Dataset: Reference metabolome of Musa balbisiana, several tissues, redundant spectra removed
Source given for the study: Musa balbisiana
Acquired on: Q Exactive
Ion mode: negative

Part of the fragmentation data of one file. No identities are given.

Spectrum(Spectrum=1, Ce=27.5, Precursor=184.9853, mz=[69.033,78.958,96.969,110.984,141.092,166.975,184.985], abundance=[11,995,999,121,25,16,135])

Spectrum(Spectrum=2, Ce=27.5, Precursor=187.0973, mz=[57.033,97.065,123.081,125.096,126.100,143.107,169.087,187.097], abundance=[36,119,57,999,77,20,23,516])

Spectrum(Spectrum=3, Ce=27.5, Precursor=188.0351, mz=[144.045,145.048,188.034], abundance=[999,76,34])

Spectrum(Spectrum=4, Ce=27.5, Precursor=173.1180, mz=[59.013,60.992,65.013,67.018,69.033,71.013,73.029,93.034,94.037,99.008,111.044,111.080,119.024,127.112,132.056,146.035,155.107,173.118], abundance=[16,21,27,115,21,39,15,430,26,18,55,14,20,107,14,29,26,999])

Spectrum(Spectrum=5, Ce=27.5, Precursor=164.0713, mz=[72.008,93.034,119.049,120.045,120.053,121.029,137.024,147.045,148.048,150.031,164.071], abundance=[373,21,21,20,11,76,24,999,79,18,490])

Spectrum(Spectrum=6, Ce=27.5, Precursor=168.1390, mz=[58.029,59.032,69.964,125.024,153.015,168.139], abundance=[999,19,16,52,12,102])

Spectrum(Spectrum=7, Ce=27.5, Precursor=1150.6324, mz=[122.000,140.011,152.995,196.038,214.048,277.218,278.221,474.264,475.267], abundance=[13,64,21,97,20,822,65,999,86])

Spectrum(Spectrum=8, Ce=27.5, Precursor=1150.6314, mz=[140.011,152.995,171.006,196.038,214.048,277.218,278.221,474.263,475.267], abundance=[29,15,10,14,32,999,71,712,65])

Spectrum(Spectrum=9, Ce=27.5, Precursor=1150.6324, mz=[122.000,140.011,152.995,196.038,214.048,277.218,278.221,474.264,475.267], abundance=[13,64,21,97,20,822,65,999,86])

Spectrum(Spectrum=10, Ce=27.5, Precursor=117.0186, mz=[59.013,71.013,73.028,74.024,74.032,99.008,99.925,117.019], abundance=[34,30,999,10,30,93,29,186])

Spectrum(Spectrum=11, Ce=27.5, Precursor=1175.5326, mz=[89.023,101.023,106.065,113.024,122.060,134.061,152.071,251.083,386.151,428.161,460.188,755.295,787.322,788.325,805.331,1143.505,1144.509,1175.533], abundance=[57,63,44,51,67,271,57,52,76,51,46,288,999,145,45,378,86,607])

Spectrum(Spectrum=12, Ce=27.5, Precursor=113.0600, mz=[55.018,57.033,58.029,67.018,68.013,68.995,69.033,71.013,71.024,72.008,72.992,83.013,84.021,85.028,86.024,86.032,96.008,113.060], abundance=[75,214,82,27,26,292,145,71,195,137,48,45,126,887,78,33,128,999])

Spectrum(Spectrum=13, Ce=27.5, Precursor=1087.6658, mz=[78.958,85.028,89.023,101.023,113.024,119.034,152.995,225.222,253.218,255.233,267.233,271.228,272.231,431.222,433.281,434.284], abundance=[20,19,53,55,33,25,29,167,32,10,14,319,17,10,999,78])

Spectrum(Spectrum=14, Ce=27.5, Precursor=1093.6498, mz=[78.958,152.995,168.043,224.069,242.080,277.218,278.221,502.295,503.298,576.332], abundance=[63,15,16,11,32,923,47,999,69,48])

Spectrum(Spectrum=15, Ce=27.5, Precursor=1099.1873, mz=[107.013,121.029,151.003,163.003,178.998,227.035,243.030,254.022,255.030,256.034,271.025,272.030,300.028,301.035,302.039,463.090,505.100,506.103], abundance=[17,13,73,17,38,22,76,16,212,14,435,32,869,311,15,19,999,80])

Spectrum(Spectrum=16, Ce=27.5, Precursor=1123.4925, mz=[78.958,96.969,152.995,171.006,227.033,245.043,246.047,253.218,254.221,481.258,482.262,1123.492], abundance=[489,35,566,159,32,676,11,316,12,999,58,257])

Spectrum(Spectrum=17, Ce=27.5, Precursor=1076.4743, mz=[107.037,122.060,134.060,152.071,237.067,251.083,265.098,339.135,386.151,428.162,460.188,504.215,593.242,625.268,626.272,981.451,1013.479,1014.481], abundance=[50,235,49,427,27,39,30,36,38,36,72,34,32,851,127,31,999,230])

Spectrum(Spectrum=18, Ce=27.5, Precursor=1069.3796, mz=[83.013,85.028,89.023,101.023,113.024,117.034,119.034,131.034,137.097,143.034,145.029,149.045,161.045,163.039,221.067,411.203,613.179,614.181], abundance=[137,74,91,396,242,334,69,50,110,67,999,124,198,43,71,40,507,58])

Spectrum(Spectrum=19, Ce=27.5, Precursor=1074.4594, mz=[96.959,107.037,122.060,134.060,152.071,251.082,265.099,339.135,386.151,460.190,472.186,504.214,551.232,593.239,625.268,626.272,1011.463,1012.467], abundance=[61,46,230,47,402,39,30,37,53,79,29,50,26,41,999,128,952,211])

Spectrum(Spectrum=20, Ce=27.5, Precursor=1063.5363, mz=[83.013,85.028,87.008,89.023,95.013,99.008,101.023,113.024,119.034,131.034,143.034,205.072,737.417,755.424,901.482,902.487,917.479,1063.536], abundance=[26,113,42,159,22,15,185,121,68,28,33,17,13,22,155,28,20,999])

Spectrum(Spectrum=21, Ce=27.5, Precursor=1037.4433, mz=[106.065,122.060,134.061,152.071,187.076,202.063,231.103,265.099,386.151,411.167,412.170,471.180,593.242,594.245,625.268,1005.416,1006.420,1037.441], abundance=[65,310,333,375,110,156,140,94,184,559,69,67,999,138,98,820,260,123])

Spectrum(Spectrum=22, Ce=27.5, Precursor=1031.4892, mz=[88.987,107.037,122.060,134.060,139.027,152.071,237.067,251.083,339.135,386.151,428.161,460.188,504.215,593.241,625.268,626.272,909.358,1031.489], abundance=[188,66,357,86,34,545,36,45,31,44,36,72,47,75,999,239,37,490])

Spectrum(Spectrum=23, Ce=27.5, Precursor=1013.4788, mz=[107.037,122.060,134.060,152.071,251.083,265.099,283.109,339.136,386.151,428.162,440.162,460.189,504.215,593.242,625.268,626.271,981.452,1013.479], abundance=[70,315,62,489,39,37,27,35,45,30,23,68,38,45,999,119,27,408])

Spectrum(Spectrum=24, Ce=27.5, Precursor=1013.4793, mz=[71.013,107.037,122.060,134.061,139.027,152.071,237.067,251.083,265.099,339.136,386.151,428.160,460.189,504.215,593.242,625.268,626.271,1013.479], abundance=[41,96,397,82,41,624,34,54,39,44,49,33,76,44,48,999,145,404])

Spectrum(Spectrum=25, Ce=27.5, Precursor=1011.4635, mz=[71.013,107.037,122.060,134.060,152.071,205.123,237.067,251.083,265.099,339.135,386.151,428.161,460.189,504.215,593.242,625.268,626.271,1011.463], abundance=[27,78,369,65,557,28,33,50,42,38,44,32,66,39,49,999,160,301])

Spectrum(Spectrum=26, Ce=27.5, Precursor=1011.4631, mz=[71.013,107.037,122.060,134.060,139.027,152.071,251.083,265.099,339.135,386.151,460.189,504.214,591.226,593.242,625.268,626.271,979.439,1011.463], abundance=[35,83,382,110,35,573,42,37,34,43,66,33,50,62,999,153,57,570])

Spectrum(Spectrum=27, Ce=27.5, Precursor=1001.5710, mz=[71.013,89.023,101.023,113.023,125.024,171.102,183.139,211.134,235.082,251.165,275.202,291.197,293.213,294.216,309.208,397.136,415.147,691.356], abundance=[118,104,93,44,32,56,195,65,35,47,56,81,999,66,169,385,326,164])

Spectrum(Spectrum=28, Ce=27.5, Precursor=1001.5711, mz=[71.013,89.023,101.023,113.024,165.128,195.138,223.133,247.206,275.202,291.197,292.201,293.213,294.216,309.208,310.210,397.136,415.147,691.356], abundance=[113,89,95,40,49,68,54,41,48,354,47,999,54,518,40,393,441,165])
